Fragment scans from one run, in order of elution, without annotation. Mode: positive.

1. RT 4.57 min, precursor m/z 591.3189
591.317 (100), 215.128 (31), 588.312 (24), 588.812 (18), 589.323 (13), 189.111 (12), 303.185 (6), 133.086 (6), 571.823 (5), 89.059 (5)

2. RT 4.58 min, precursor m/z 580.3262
215.128 (100), 577.331 (54), 578.349 (49), 577.836 (38), 189.111 (33), 133.085 (29), 259.154 (27), 197.115 (23), 577.277 (23), 227.170 (19)

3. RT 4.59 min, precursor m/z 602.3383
215.127 (100), 599.839 (40), 599.299 (33), 598.851 (29), 599.347 (25), 600.348 (25), 593.335 (21), 171.101 (16), 581.335 (16), 593.840 (16)

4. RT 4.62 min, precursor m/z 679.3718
679.369 (100), 215.128 (42), 677.379 (27), 676.889 (23), 676.364 (12), 303.181 (8), 277.097 (6), 677.829 (5), 347.205 (5), 133.080 (5)

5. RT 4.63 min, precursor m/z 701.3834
701.383 (100), 215.127 (49), 698.901 (40), 699.404 (24), 698.375 (23), 699.364 (15), 216.133 (10), 171.137 (6), 197.119 (6), 133.097 (6)

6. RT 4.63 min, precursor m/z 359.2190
359.223 (100), 357.207 (16), 341.214 (7), 314.981 (7), 343.131 (6), 155.104 (6), 323.196 (6), 350.671 (6), 237.166 (6), 221.154 (5)

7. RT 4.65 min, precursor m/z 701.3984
215.129 (100), 699.406 (54), 698.370 (34), 698.912 (34), 127.076 (23), 699.886 (21), 171.136 (19), 133.085 (19), 697.379 (17), 161.093 (15)

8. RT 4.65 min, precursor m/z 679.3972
215.128 (100), 677.391 (58), 676.890 (42), 677.897 (41), 216.130 (29), 89.059 (28), 335.214 (27), 87.043 (22), 177.114 (22), 676.370 (22)

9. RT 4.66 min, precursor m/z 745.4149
745.404 (100), 215.127 (36), 743.423 (35), 742.900 (22), 742.422 (20), 335.225 (15), 125.093 (12), 253.149 (12), 539.293 (11), 225.111 (11)

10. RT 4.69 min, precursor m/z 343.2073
343.209 (100), 240.232 (18), 135.082 (10), 109.098 (8), 242.096 (8), 136.095 (6), 187.150 (6), 227.060 (6), 261.078 (6), 267.094 (6)

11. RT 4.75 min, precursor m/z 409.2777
171.140 (100), 247.085 (14), 267.122 (12), 407.233 (11), 329.120 (10), 321.123 (10), 343.111 (9), 230.104 (9), 172.141 (8), 191.109 (8)

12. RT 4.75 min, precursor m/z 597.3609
597.360 (100), 595.337 (50), 215.132 (21), 595.825 (15), 309.134 (13), 177.111 (12), 594.350 (12), 111.079 (11), 577.363 (10), 594.316 (10)

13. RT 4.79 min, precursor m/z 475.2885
475.285 (100), 473.252 (14), 133.090 (6), 125.099 (6), 229.077 (6), 360.113 (6), 237.149 (5), 217.144 (5), 473.291 (5), 301.130 (5)

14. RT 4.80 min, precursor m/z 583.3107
583.312 (100), 581.332 (16), 171.137 (13), 580.317 (11), 395.202 (9), 215.125 (9), 581.297 (8), 558.015 (7), 155.109 (6), 579.835 (5)

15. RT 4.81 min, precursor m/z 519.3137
519.320 (100), 517.311 (22), 517.270 (11), 516.323 (7), 347.185 (4), 517.778 (4), 516.287 (4), 163.115 (4), 175.109 (4), 259.149 (4)

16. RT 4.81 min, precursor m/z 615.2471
613.352 (100), 615.249 (56), 612.341 (28), 215.125 (22), 227.128 (17), 171.139 (16), 595.304 (15), 177.118 (15), 613.268 (15), 405.204 (12)

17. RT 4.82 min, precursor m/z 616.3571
613.349 (100), 616.354 (74), 393.970 (73), 540.006 (66), 475.999 (51), 245.935 (48), 558.014 (38), 133.085 (36), 290.924 (34), 331.952 (33)

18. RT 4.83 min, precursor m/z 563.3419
563.343 (100), 561.336 (51), 227.126 (22), 171.101 (13), 525.309 (13), 355.216 (11), 560.330 (10), 560.792 (9), 543.315 (8), 561.805 (8)

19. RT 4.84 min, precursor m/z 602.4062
171.137 (100), 599.354 (49), 600.360 (45), 602.411 (34), 599.297 (33), 125.095 (32), 133.084 (32), 585.390 (31), 177.112 (28), 199.129 (27)

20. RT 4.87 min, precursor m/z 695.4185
695.422 (100), 693.392 (44), 692.883 (20), 692.411 (19), 693.888 (19), 215.125 (9), 177.109 (7), 171.132 (5), 189.110 (5), 367.020 (5)

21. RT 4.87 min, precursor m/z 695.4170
695.417 (100), 693.380 (27), 692.905 (19), 693.883 (17), 692.420 (12), 89.058 (11), 323.255 (9), 184.076 (8), 691.898 (7), 199.134 (6)

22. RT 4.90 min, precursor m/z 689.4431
689.444 (100), 687.384 (33), 445.243 (17), 686.393 (15), 686.507 (15), 671.346 (13), 249.036 (11), 89.062 (11), 133.084 (11), 261.042 (11)

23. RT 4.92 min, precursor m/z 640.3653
640.372 (100), 215.127 (42), 247.025 (23), 587.398 (22), 199.130 (20), 637.370 (19), 638.344 (19), 189.135 (17), 637.295 (17), 125.093 (16)

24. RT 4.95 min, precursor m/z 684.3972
684.394 (100), 681.345 (81), 682.351 (42), 215.125 (39), 681.886 (28), 199.135 (18), 125.096 (12), 673.408 (11), 605.339 (10), 622.863 (10)

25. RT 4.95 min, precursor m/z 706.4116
706.412 (100), 703.421 (63), 215.128 (47), 704.408 (27), 703.890 (19), 259.154 (17), 351.179 (17), 146.019 (15), 184.073 (15), 262.160 (15)

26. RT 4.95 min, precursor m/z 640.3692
640.377 (100), 638.355 (26), 483.287 (23), 637.344 (22), 171.098 (22), 637.308 (22), 629.359 (21), 215.128 (21), 637.885 (17), 401.208 (17)

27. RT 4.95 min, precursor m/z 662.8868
662.883 (100), 227.128 (79), 659.390 (75), 661.365 (51), 605.334 (44), 199.136 (43), 454.248 (32), 471.257 (29), 215.124 (27), 627.344 (27)

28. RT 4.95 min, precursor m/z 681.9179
679.407 (100), 679.357 (94), 681.920 (76), 215.129 (68), 678.895 (64), 239.163 (45), 664.381 (41), 89.058 (38), 177.117 (37), 680.390 (37)

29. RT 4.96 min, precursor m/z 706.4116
706.418 (100), 703.422 (42), 215.128 (31), 704.423 (25), 703.925 (23), 199.133 (15), 704.374 (15), 347.205 (13), 703.873 (13), 702.915 (13)

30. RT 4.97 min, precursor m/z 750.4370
750.437 (100), 747.929 (21), 748.448 (21), 747.430 (19), 184.075 (18), 215.126 (18), 747.402 (14), 671.404 (12), 367.171 (10), 727.423 (10)

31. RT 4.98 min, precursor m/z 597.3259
597.326 (100), 595.344 (29), 409.223 (11), 437.213 (7), 227.126 (4), 89.057 (4), 171.103 (4), 369.221 (3), 594.314 (3), 215.130 (3)

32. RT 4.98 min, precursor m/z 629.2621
629.262 (100), 227.127 (26), 441.152 (22), 387.236 (21), 469.151 (19), 627.334 (18), 317.069 (18), 627.363 (17), 627.273 (15), 261.044 (14)

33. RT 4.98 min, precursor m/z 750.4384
750.436 (100), 747.428 (36), 215.126 (31), 133.084 (20), 748.400 (19), 321.246 (13), 227.125 (12), 347.134 (12), 101.062 (12), 269.139 (12)

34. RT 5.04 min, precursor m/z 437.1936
437.195 (100), 435.275 (43), 179.182 (7), 205.037 (6), 435.473 (6), 371.699 (6), 373.374 (6), 337.182 (6), 417.303 (6), 387.157 (5)

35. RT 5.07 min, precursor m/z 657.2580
657.256 (100), 261.042 (94), 227.128 (69), 469.151 (50), 413.127 (25), 225.019 (22), 243.031 (18), 470.158 (12), 655.380 (12), 655.270 (12)

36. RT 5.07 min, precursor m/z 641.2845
641.282 (100), 453.183 (40), 227.127 (37), 471.188 (32), 639.351 (25), 245.064 (24), 454.187 (18), 227.055 (17), 263.083 (15), 623.338 (14)

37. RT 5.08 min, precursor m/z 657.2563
657.259 (100), 261.040 (77), 227.128 (61), 469.150 (45), 243.031 (36), 654.378 (23), 225.022 (21), 655.378 (19), 655.263 (16), 125.093 (16)

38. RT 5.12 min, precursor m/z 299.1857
299.182 (100), 279.233 (31), 95.083 (19), 297.202 (16), 281.208 (15), 280.231 (12), 109.094 (11), 165.131 (10), 119.098 (9), 159.118 (9)

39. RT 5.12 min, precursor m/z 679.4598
679.464 (100), 676.374 (26), 677.367 (21), 184.070 (18), 369.166 (18), 215.124 (14), 529.337 (11), 676.451 (11), 216.129 (11), 133.089 (10)

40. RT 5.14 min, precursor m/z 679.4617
679.464 (100), 677.372 (42), 676.387 (40), 677.431 (14), 215.126 (13), 184.075 (12), 677.897 (11), 676.901 (10), 199.132 (10), 675.853 (10)

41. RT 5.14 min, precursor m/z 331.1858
331.189 (100), 329.174 (21), 294.282 (15), 247.084 (13), 259.092 (12), 277.216 (12), 310.173 (12), 105.001 (10), 123.117 (10), 97.064 (10)

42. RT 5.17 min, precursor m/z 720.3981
720.392 (100), 215.131 (41), 184.071 (34), 717.420 (29), 717.927 (26), 216.138 (20), 718.424 (19), 357.224 (17), 699.402 (17), 325.199 (14)

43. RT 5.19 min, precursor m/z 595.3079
593.334 (100), 593.364 (76), 133.086 (65), 592.319 (52), 591.860 (41), 179.106 (30), 437.219 (28), 199.129 (26), 362.184 (25), 323.253 (23)

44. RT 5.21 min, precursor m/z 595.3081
595.312 (100), 593.338 (38), 592.352 (21), 592.321 (19), 592.864 (17), 275.134 (11), 437.222 (11), 351.179 (11), 359.227 (11), 387.218 (11)

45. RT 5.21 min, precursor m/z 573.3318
571.339 (100), 227.127 (67), 385.223 (48), 573.331 (45), 570.305 (43), 570.346 (37), 555.336 (35), 556.333 (34), 415.182 (22), 383.208 (22)

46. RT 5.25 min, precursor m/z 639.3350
639.343 (100), 636.374 (54), 215.126 (42), 637.426 (39), 451.224 (32), 637.317 (32), 637.365 (31), 227.133 (28), 319.210 (24), 233.081 (21)

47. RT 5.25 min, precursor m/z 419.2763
419.279 (100), 417.230 (10), 401.276 (9), 417.259 (9), 352.137 (7), 270.221 (6), 410.233 (5), 123.037 (5), 332.123 (5), 333.194 (5)

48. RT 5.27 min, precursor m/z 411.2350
411.236 (100), 409.229 (14), 402.193 (12), 202.147 (8), 389.699 (8), 245.096 (7), 249.114 (7), 363.171 (7), 201.152 (7), 361.267 (7)

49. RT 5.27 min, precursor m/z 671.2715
669.390 (100), 668.385 (39), 227.129 (34), 671.278 (24), 184.071 (20), 622.033 (19), 668.898 (16), 349.161 (15), 514.833 (14), 586.798 (14)

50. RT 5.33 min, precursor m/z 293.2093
293.212 (100), 277.234 (17), 83.049 (13), 93.077 (12), 167.107 (12), 218.105 (12), 233.026 (11), 158.981 (10), 137.042 (10), 249.006 (9)

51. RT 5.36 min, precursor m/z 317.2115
317.212 (100), 109.101 (8), 253.192 (8), 149.096 (7), 171.079 (6), 275.054 (5), 289.222 (5), 121.099 (5), 284.082 (5), 244.154 (5)

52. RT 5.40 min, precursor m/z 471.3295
471.329 (100), 469.315 (14), 405.170 (10), 258.107 (7), 469.264 (5), 200.109 (5), 229.161 (5), 387.178 (5), 428.175 (4), 155.109 (4)

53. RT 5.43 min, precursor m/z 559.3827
559.381 (100), 557.369 (19), 557.316 (8), 171.145 (7), 371.197 (5), 187.113 (4), 93.067 (4), 542.339 (4), 557.803 (4), 556.765 (3)

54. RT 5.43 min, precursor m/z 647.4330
647.434 (100), 645.396 (14), 645.423 (13), 215.126 (10), 335.216 (10), 645.346 (8), 339.253 (8), 644.403 (7), 339.180 (7), 644.327 (7)

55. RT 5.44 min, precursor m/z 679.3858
676.373 (100), 676.904 (81), 677.380 (73), 355.288 (72), 263.237 (66), 371.189 (60), 337.273 (58), 184.073 (47), 338.272 (42), 367.159 (37)

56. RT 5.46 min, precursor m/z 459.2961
459.296 (100), 457.319 (9), 457.263 (9), 457.293 (8), 127.112 (7), 457.349 (7), 310.082 (6), 434.220 (6), 115.007 (6), 165.079 (6)

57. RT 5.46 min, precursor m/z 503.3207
503.320 (100), 501.300 (28), 453.341 (12), 171.140 (11), 345.203 (9), 199.099 (8), 337.240 (8), 483.330 (8), 107.085 (7), 251.127 (7)

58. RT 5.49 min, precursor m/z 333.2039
333.205 (100), 331.343 (22), 223.146 (17), 131.084 (16), 147.120 (12), 154.986 (10), 289.177 (9), 171.079 (9), 207.185 (9), 260.108 (9)

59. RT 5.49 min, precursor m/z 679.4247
679.425 (100), 677.376 (71), 677.410 (51), 676.399 (48), 676.890 (34), 215.129 (27), 184.075 (22), 369.179 (22), 677.896 (18), 127.109 (16)

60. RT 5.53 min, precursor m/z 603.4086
603.409 (100), 601.384 (19), 600.380 (8), 459.259 (4), 215.127 (3), 125.092 (3), 585.371 (3), 89.059 (3), 416.031 (3), 133.081 (2)
